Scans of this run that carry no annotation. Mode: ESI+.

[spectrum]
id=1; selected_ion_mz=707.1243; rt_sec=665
Mass Relative
115.0704 23
117.0896 56
133.0811 25
175.1273 20
203.0452 30
233.1690 19
410.7491 21
431.2626 21
439.2672 26
445.2610 20
468.2843 25
505.3166 18
525.3177 19
526.3260 21
563.3595 19
565.3351 18
651.4251 20
664.1674 27
664.4150 23
679.4357 19
705.4730 45
707.1223 1000

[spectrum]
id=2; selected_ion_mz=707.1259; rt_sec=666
Mass Relative
87.0419 16
99.0751 24
117.0865 43
133.0764 17
175.1275 17
177.1094 18
184.0670 20
389.2337 21
402.2280 18
409.2571 34
409.7603 18
410.2452 21
424.2617 18
438.2686 17
439.2699 17
447.2712 17
468.2854 27
526.3315 17
607.3688 19
623.3712 16
705.4814 20
707.1235 1000

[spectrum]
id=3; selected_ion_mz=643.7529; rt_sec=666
Mass Relative
166.0846 22
313.1924 20
438.2804 23
447.2754 47
451.9294 20
460.7912 24
489.2936 19
505.3161 41
549.3432 29
640.3964 24
643.7521 1000

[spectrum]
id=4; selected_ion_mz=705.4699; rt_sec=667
Mass Relative
117.0836 633
175.1274 728
184.0661 524
361.2084 571
380.2325 646
381.2314 653
409.2572 714
431.2537 646
438.2779 531
447.2720 558
468.7972 599
496.3164 612
496.8223 796
497.3189 810
505.3169 796
526.3258 979
563.3571 918
663.9102 701
664.4215 775
664.6701 857
679.4494 1000
705.4666 823

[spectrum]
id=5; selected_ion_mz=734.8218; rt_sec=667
Mass Relative
157.0942 551
184.0658 1000
186.1182 766
389.2366 589
409.2532 532
496.8224 589
505.3112 557
541.3358 658
679.4475 943
731.4661 981

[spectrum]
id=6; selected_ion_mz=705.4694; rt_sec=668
Mass Relative
87.0418 444
117.0865 628
133.0816 570
203.0460 517
313.1824 464
352.2070 652
381.2170 444
389.2405 903
391.2156 546
409.2520 676
410.2510 536
447.2780 1000
468.8003 502
488.3005 464
496.8297 517
497.3088 473
497.8070 483
505.3240 850
584.3690 686
664.1679 469
664.4277 478
679.4420 652

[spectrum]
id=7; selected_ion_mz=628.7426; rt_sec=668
Mass Relative
117.0877 29
175.1240 21
313.1902 38
351.2101 30
389.2347 27
438.2747 25
447.2821 54
467.2975 23
496.3252 24
505.3249 47
525.3379 29
554.3527 19
563.3652 21
621.4017 39
622.3998 24
628.7427 1000

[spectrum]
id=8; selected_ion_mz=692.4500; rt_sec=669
Mass Relative
117.0891 20
157.1183 18
175.1257 24
190.8980 19
359.2132 20
366.2179 18
388.2311 38
389.2363 23
417.2552 27
431.2718 19
438.2817 19
446.2663 24
447.2711 24
451.2845 21
475.2951 20
521.3228 21
563.3722 31
621.4082 28
675.4188 29
681.4434 19
692.4496 1000

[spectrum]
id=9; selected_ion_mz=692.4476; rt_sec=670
Mass Relative
89.0592 21
99.0775 13
117.0883 22
175.1249 18
190.8985 23
366.2198 13
373.2242 13
409.2577 14
409.7592 19
417.7564 13
438.2800 18
446.2717 23
447.2833 14
460.2857 16
475.2911 29
505.3241 25
621.4116 18
653.1570 28
680.4482 13
689.4242 15
690.4390 13
692.4494 1000

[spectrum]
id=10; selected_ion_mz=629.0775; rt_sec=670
Mass Relative
117.0877 19
157.1010 16
351.2140 28
371.2307 17
380.2362 19
389.2388 38
409.2578 33
438.2702 27
438.7740 21
447.2787 43
467.2925 31
496.3093 16
505.3255 30
563.3720 39
621.4041 36
627.3883 55
629.0773 1000

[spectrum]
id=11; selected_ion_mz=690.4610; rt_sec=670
Mass Relative
87.0405 486
99.0764 474
117.0879 680
175.1275 594
190.8995 771
331.1945 554
389.2445 771
402.2504 623
409.2545 617
417.2580 611
447.2826 611
475.2964 548
475.7916 548
504.3169 703
505.3231 1000
521.3088 531
535.3401 469
561.3558 486
563.3632 611
621.4023 560
686.6838 474
686.9397 577

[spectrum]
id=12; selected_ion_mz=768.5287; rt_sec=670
Mass Relative
87.0452 50
117.0904 54
151.0783 59
177.1061 89
203.1715 78
330.2751 56
338.1798 54
341.2943 259
342.2975 74
395.2398 58
453.7805 54
475.2976 50
533.3318 51
627.5182 1000
628.5220 663
629.4387 52
629.5240 178
733.4608 56
765.4958 52
766.4734 119
766.7269 107
766.9734 137

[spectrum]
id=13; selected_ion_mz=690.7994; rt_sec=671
Mass Relative
117.0879 1000
157.1033 522
175.1287 645
186.1177 587
366.2185 529
371.2326 529
417.2514 897
438.2754 968
463.2841 562
475.2839 529
496.3088 690
504.3150 645
504.8210 587
505.3176 613
521.3218 536
563.3588 542
621.4116 587
637.3903 587
652.9058 658
674.9310 671
679.4521 774
687.7795 703

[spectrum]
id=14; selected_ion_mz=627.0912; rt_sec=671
Mass Relative
117.0879 197
157.0997 241
215.1580 204
322.1953 236
351.2145 220
380.2354 197
380.7315 213
389.2455 344
409.2562 321
409.7643 413
429.2727 209
438.2684 261
447.2761 674
496.3139 280
504.2991 200
505.3196 243
563.3604 346
621.4028 305
624.0117 1000
624.3493 264
624.7443 213
625.0233 220

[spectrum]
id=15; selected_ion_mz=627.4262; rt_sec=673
Mass Relative
233.1677 261
313.1935 333
371.2290 280
380.2311 294
389.2332 478
409.2595 247
409.7548 478
438.2749 239
438.7738 242
447.2836 1000
467.3123 236
496.3200 624
505.3199 486
506.3203 239
554.3394 264
563.3674 505
564.3685 247
621.4081 409
622.4044 253
624.0157 615
624.4025 316
625.3889 341

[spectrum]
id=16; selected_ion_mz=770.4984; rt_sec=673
Mass Relative
117.0867 21
161.1274 19
175.1272 20
203.1724 19
233.1659 28
267.2611 21
330.2703 25
341.2970 74
361.2662 21
371.2305 20
373.7272 21
447.2592 20
447.2867 22
534.3216 29
627.5219 332
628.5210 187
629.5143 22
723.4711 23
733.4670 26
755.8314 23
766.9766 25
770.4927 1000

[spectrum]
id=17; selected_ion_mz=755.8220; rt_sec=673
Mass Relative
175.1290 19
202.1133 17
367.2081 23
446.2674 18
454.2790 18
454.7737 17
477.2892 22
497.3183 24
709.4578 21
711.4414 52
711.9338 29
712.1915 45
755.8209 1000

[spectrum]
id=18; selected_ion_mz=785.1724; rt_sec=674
Mass Relative
117.0887 27
157.1161 24
164.0022 27
166.0889 25
184.0677 329
217.1158 23
233.1707 22
380.2389 21
389.2455 30
418.2402 23
438.2777 22
447.2809 32
469.2831 23
498.2974 24
527.3057 23
556.3306 26
614.3774 25
649.5079 30
737.4896 32
744.7228 38
783.5204 55
785.1715 1000

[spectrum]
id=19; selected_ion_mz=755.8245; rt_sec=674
Mass Relative
108.0813 17
117.0892 34
133.0844 21
157.1160 17
175.1281 16
186.1190 15
425.2456 19
447.2775 19
461.2784 16
467.3013 20
525.3339 26
541.3429 15
621.4044 21
711.4490 36
711.6926 20
711.9285 17
712.2007 18
755.8220 1000

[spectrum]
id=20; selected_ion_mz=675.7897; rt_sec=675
Mass Relative
81.0303 570
157.0974 461
175.1291 472
361.2072 430
362.2163 507
380.2343 1000
380.7362 472
389.2418 787
395.7464 492
409.2568 404
409.7578 404
419.2573 591
431.2546 420
438.2746 507
447.2783 689
453.2764 725
466.2824 420
467.8016 466
477.2845 1000
505.3183 580
525.3378 430
621.4055 715

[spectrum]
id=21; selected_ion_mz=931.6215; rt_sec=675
Mass Relative
115.0699 19
117.0894 32
157.1004 31
175.1216 20
233.1721 21
244.1573 20
447.2821 27
505.3263 25
621.3999 28
679.4485 31
737.4835 28
770.5049 25
771.1579 19
795.5323 29
853.5634 29
877.9017 19
881.5531 18
912.6083 20
931.6186 1000

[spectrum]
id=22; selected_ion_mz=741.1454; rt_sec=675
Mass Relative
117.0868 26
389.2454 25
417.7502 25
496.3070 25
519.3152 25
700.6943 45
722.6962 23
722.9558 26
737.4703 24
739.4395 23
741.1458 1000

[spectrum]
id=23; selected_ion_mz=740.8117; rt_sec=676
Mass Relative
99.0744 26
133.0817 22
175.1290 38
233.1696 28
461.2692 23
475.2892 23
677.4373 25
700.6907 80
722.6933 39
737.4896 30
740.8124 1000

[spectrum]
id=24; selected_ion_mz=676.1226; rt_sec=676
Mass Relative
117.0871 441
157.1160 593
337.6999 446
380.2259 559
389.2430 938
409.2501 712
419.2522 695
424.2520 644
425.2669 480
438.2812 644
447.2860 881
453.2853 593
482.2994 723
496.3197 1000
505.2999 548
553.3505 486
593.3772 627
651.4095 475
652.4011 463
665.4164 475
673.1013 678
673.4257 875

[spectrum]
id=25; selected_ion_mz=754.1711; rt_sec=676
Mass Relative
157.1129 438
380.2354 371
409.2520 353
432.2681 348
438.2745 469
454.2555 344
483.2905 652
497.3030 411
541.3271 357
541.8352 428
563.3607 482
677.4313 366
686.9430 397
711.4458 817
711.6919 1000
711.9515 777
712.1941 357
737.4807 594
750.8027 531
751.4786 375

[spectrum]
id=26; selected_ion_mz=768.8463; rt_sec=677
Mass Relative
117.0895 84
330.2674 85
341.2923 245
389.2346 85
429.2660 85
447.2610 199
447.7597 115
467.2939 87
505.2948 89
505.8074 82
563.3525 160
621.3975 145
627.4526 107
627.5197 1000
628.5237 635
629.5199 121
639.3564 112
737.4843 166
765.5026 140
766.1783 83
766.4754 111
766.7203 115

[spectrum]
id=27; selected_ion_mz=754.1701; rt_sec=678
Mass Relative
89.0550 353
144.0679 387
175.1235 451
186.1204 353
351.2152 404
380.2396 668
389.2372 579
409.2548 375
425.2484 719
438.2774 677
454.7778 366
467.2916 379
483.2927 421
483.7976 617
505.3210 523
537.3129 413
570.3499 566
657.4150 357
711.4513 1000
711.7014 515
711.9433 468
712.1995 511

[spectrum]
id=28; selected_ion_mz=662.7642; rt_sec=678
Mass Relative
409.2527 40
447.2788 28
467.2913 28
489.8076 31
563.3565 28
607.3848 24
621.3967 31
662.7645 1000

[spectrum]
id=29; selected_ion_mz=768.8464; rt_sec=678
Mass Relative
195.1017 161
203.1739 88
341.2968 356
349.1755 120
389.2371 135
409.2545 101
447.2644 139
621.4091 100
627.5179 1000
628.5199 467
679.4500 130
697.4196 88
737.4919 120
755.4558 87
765.1584 89
765.5165 102
766.5287 93
766.7281 222
766.9907 141
767.2481 102

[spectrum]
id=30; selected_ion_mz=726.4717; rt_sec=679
Mass Relative
99.0802 51
117.0895 41
175.1291 20
409.2534 20
419.2538 21
424.2683 19
424.7628 18
460.2758 19
463.2792 19
685.4144 44
711.9478 18
722.9539 54
723.2040 61
723.4506 36
723.7021 18
724.7918 18
726.4708 1000

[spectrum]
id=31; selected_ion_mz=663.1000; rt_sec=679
Mass Relative
175.1259 20
389.2384 26
402.2416 22
438.2739 18
447.2765 29
460.2837 16
467.2977 24
496.3159 17
505.3253 16
525.8394 16
547.8561 15
621.4041 17
647.6262 17
663.0977 1000

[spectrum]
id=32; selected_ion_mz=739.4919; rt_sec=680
Mass Relative
117.0872 988
133.0816 655
375.2222 661
403.2409 567
403.7395 620
405.2338 567
431.2708 643
490.3039 573
490.7950 573
496.3132 608
505.3211 1000
519.3251 737
606.3811 766
609.3574 591
700.4464 603
700.6963 836
700.9317 608
725.4352 667
736.1437 661
736.4650 614
737.2059 608
737.4772 930

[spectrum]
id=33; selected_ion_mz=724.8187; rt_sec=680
Mass Relative
175.1306 216
313.1919 229
381.2315 303
431.2716 260
468.2875 326
491.2975 260
563.3661 424
679.1746 229
685.4196 471
711.4382 211
721.4644 224
721.7883 363
722.1361 224
722.4550 697
722.7025 850
722.9529 1000
723.1981 729

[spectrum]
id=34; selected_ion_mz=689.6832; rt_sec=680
Mass Relative
512.3193 59
686.4285 140
686.7412 63
687.1035 119
687.4472 192
687.6188 122
687.7834 132
688.1222 89
689.6820 1000

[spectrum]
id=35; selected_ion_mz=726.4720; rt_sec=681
Mass Relative
117.0846 16
133.0820 18
208.1295 15
381.2272 27
389.2409 17
410.2500 20
417.2525 17
438.2756 15
439.2628 27
446.2691 14
447.2836 18
467.2949 16
468.2885 16
497.3027 15
507.3087 14
665.4259 19
679.4349 26
686.4161 14
722.9543 37
723.2136 16
723.4600 39
726.4711 1000

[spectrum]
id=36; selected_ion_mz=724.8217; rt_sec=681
Mass Relative
117.0877 398
175.1270 363
409.2545 534
410.2429 307
447.2795 285
449.2583 265
467.2954 819
468.2896 285
468.7862 363
505.3203 327
525.3408 291
526.8354 382
555.3502 285
621.4050 327
685.4169 553
721.4678 395
722.1194 327
722.4489 573
722.6918 777
722.9595 1000
723.0526 285
723.2070 631

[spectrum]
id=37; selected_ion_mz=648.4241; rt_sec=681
Mass Relative
175.1292 49
264.2659 27
389.2441 44
409.2574 35
467.2997 41
563.3622 37
621.4003 28
648.4263 1000

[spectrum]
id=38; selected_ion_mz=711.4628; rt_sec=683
Mass Relative
115.0744 24
117.0870 31
157.1172 28
388.2374 37
417.2523 33
419.2542 24
446.2717 25
505.3182 35
511.3176 28
662.7577 24
678.9313 26
679.4307 32
711.4600 1000

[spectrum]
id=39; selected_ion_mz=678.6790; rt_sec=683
Mass Relative
519.3095 57
576.3676 50
621.3997 47
676.4020 53
678.6787 1000

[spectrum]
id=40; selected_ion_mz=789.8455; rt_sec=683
Mass Relative
164.0047 43
417.2488 44
482.7978 43
619.5061 100
620.5142 36
649.4988 104
650.5085 46
747.4803 86
747.9690 62
748.4753 78
786.0339 45
789.8450 1000

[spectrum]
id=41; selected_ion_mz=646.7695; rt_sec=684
Mass Relative
175.1267 508
186.1173 517
313.1826 365
331.1983 336
371.2349 397
380.2367 1000
389.2422 521
400.2603 332
409.2558 484
409.7576 558
438.2770 746
447.2776 606
467.7915 410
496.3186 410
496.7992 340
505.3264 414
525.3464 479
563.3610 365
621.3985 479
643.4178 361

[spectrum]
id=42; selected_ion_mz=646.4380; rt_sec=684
Mass Relative
117.0890 778
157.1016 429
175.1244 356
186.1178 479
342.2064 349
351.2104 429
352.2117 306
380.2329 678
389.2464 494
409.2604 533
438.2751 843
438.7735 356
447.2823 1000
467.3022 667
467.7888 356
497.3191 303
505.3220 743
506.3168 364
525.3468 464
563.3552 751
621.4070 433
622.4060 326

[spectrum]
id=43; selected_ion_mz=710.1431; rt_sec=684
Mass Relative
99.0764 477
117.0876 808
175.1273 466
313.1925 466
331.2014 399
380.2337 446
388.2296 492
402.2442 554
405.2361 1000
409.2508 502
409.7583 451
446.2633 726
467.2973 850
467.8018 420
496.3071 502
504.8071 523
533.3375 554
563.3658 565
621.4017 627
668.1710 575
679.4265 585
707.4526 736

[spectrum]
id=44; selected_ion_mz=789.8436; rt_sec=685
Mass Relative
164.0028 67
389.2436 31
453.2845 26
533.3391 27
619.5096 70
620.5158 32
627.5148 33
649.5002 92
650.5023 31
747.4792 30
748.2200 36
748.4636 44
767.4979 23
786.0148 50
786.5253 60
787.0308 34
787.5273 23
789.8415 1000

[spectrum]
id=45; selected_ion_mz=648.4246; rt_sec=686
Mass Relative
117.0819 17
175.1253 11
313.1906 17
380.2379 19
389.2433 30
409.2579 24
438.2755 12
438.7838 18
447.2786 34
466.2821 10
467.2990 14
467.7935 15
496.3184 14
505.3174 30
554.3616 9
563.3625 13
621.3982 28
632.4083 11
645.4064 19
645.6583 30
645.9114 36
648.4241 1000

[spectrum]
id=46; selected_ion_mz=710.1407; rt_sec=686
Mass Relative
117.0878 647
175.1247 492
291.2126 508
388.2374 632
409.2593 471
417.2517 772
438.2756 922
446.2790 528
447.2850 440
448.2885 591
496.3169 399
504.3127 570
504.8171 554
505.3187 1000
525.8299 466
533.3212 425
621.4016 907
632.9105 461
667.4242 471
706.4512 456
707.4476 471

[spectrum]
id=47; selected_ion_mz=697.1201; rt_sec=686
Mass Relative
99.0762 27
424.2610 28
447.2784 58
656.6590 31
676.4427 27
694.0240 33
697.1195 1000

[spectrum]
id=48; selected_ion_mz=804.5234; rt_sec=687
Mass Relative
117.0883 39
144.0740 36
184.0688 35
186.1122 26
233.1665 26
382.2114 38
389.2433 29
451.2352 23
467.2988 24
467.7982 29
489.3062 51
498.2928 41
527.3127 31
621.4673 24
643.3934 35
643.8936 24
737.4671 36
745.4515 31
759.4824 43
789.8454 30
802.8602 27
804.5203 1000

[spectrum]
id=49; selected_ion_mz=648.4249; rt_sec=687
Mass Relative
117.0877 18
157.1141 15
342.2154 17
380.2352 26
389.2413 22
409.2571 22
438.2744 14
447.2836 25
467.2965 21
496.3172 18
496.8074 15
505.3249 24
554.3573 14
563.3706 16
621.3994 27
645.4095 53
645.5404 17
645.6602 51
645.9101 42
646.1626 18
646.4105 15
648.4245 1000

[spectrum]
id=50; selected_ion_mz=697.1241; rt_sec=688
Mass Relative
186.1224 30
361.2160 19
424.7649 21
438.2782 27
447.2890 19
453.2812 31
453.7868 19
467.2967 30
482.3018 20
505.3249 28
511.3209 20
563.3602 26
648.4258 23
678.4167 22
679.4484 26
697.1224 1000

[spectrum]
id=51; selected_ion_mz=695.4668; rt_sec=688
Mass Relative
175.1283 573
402.2505 531
409.2587 818
424.2631 665
438.2727 608
453.2873 587
563.3619 1000
679.4291 636
692.7806 629
693.4185 531

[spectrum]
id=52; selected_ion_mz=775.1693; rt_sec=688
Mass Relative
117.0874 30
737.2143 46
773.6027 26
775.1668 1000

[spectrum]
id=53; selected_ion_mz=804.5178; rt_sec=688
Mass Relative
313.1858 31
353.1978 40
371.2329 30
380.2343 32
389.2411 31
393.2004 40
411.2329 36
447.2766 54
467.2886 45
467.8039 32
469.7763 31
527.3137 30
585.3497 32
621.4572 29
737.4880 50
745.4604 35
759.2213 35
795.5335 30
799.4572 30
804.5162 1000

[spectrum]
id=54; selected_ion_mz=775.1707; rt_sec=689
Mass Relative
175.1283 22
467.8006 21
737.2209 47
737.4695 42
737.7027 22
775.1673 1000

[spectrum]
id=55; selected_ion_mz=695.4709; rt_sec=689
Mass Relative
115.0760 422
175.1307 401
351.7187 432
380.2426 583
409.2553 1000
419.2545 708
438.2735 516
438.7798 703
447.2775 568
453.2790 693
460.2945 464
467.3081 411
496.3148 490
505.3291 521
621.3964 464
648.4190 562
692.4943 417
693.4241 396
693.6968 427

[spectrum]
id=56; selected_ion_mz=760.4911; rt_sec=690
Mass Relative
117.0886 39
446.2751 35
482.2962 44
504.3151 34
711.4708 42
715.7019 36
758.9727 75
760.4922 1000

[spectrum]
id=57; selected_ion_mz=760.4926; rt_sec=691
Mass Relative
117.0838 21
711.4662 28
712.1353 22
715.1985 29
715.4633 30
737.4890 23
757.4581 24
757.5687 24
758.5814 25
758.9871 48
760.4919 1000

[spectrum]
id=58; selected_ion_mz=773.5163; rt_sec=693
Mass Relative
409.2560 608
409.7595 474
447.2791 503
455.2810 526
541.3314 544
563.3627 643
570.3517 491
621.4050 848
629.5283 485
679.4391 544
737.4567 597
737.5075 532
770.2379 1000
770.4868 842

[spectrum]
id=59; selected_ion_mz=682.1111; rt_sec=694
Mass Relative
117.0894 33
431.2702 28
447.2820 34
518.3195 30
525.3436 41
621.4012 33
667.9342 31
678.4195 55
678.6800 236
678.9257 184
679.1836 66
679.4316 99
682.1119 1000

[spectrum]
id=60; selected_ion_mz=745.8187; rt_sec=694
Mass Relative
186.1214 36
410.2530 27
526.3273 44
703.9407 42
745.8185 1000

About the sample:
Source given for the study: food metagenome
MS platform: maXis
Study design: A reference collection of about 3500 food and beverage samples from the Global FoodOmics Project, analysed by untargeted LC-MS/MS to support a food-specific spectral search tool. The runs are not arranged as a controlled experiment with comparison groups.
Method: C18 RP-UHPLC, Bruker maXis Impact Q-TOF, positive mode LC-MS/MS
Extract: ethanol
Material: food and beverage
Project: Global Foodomics dataset 3500
Tags: food
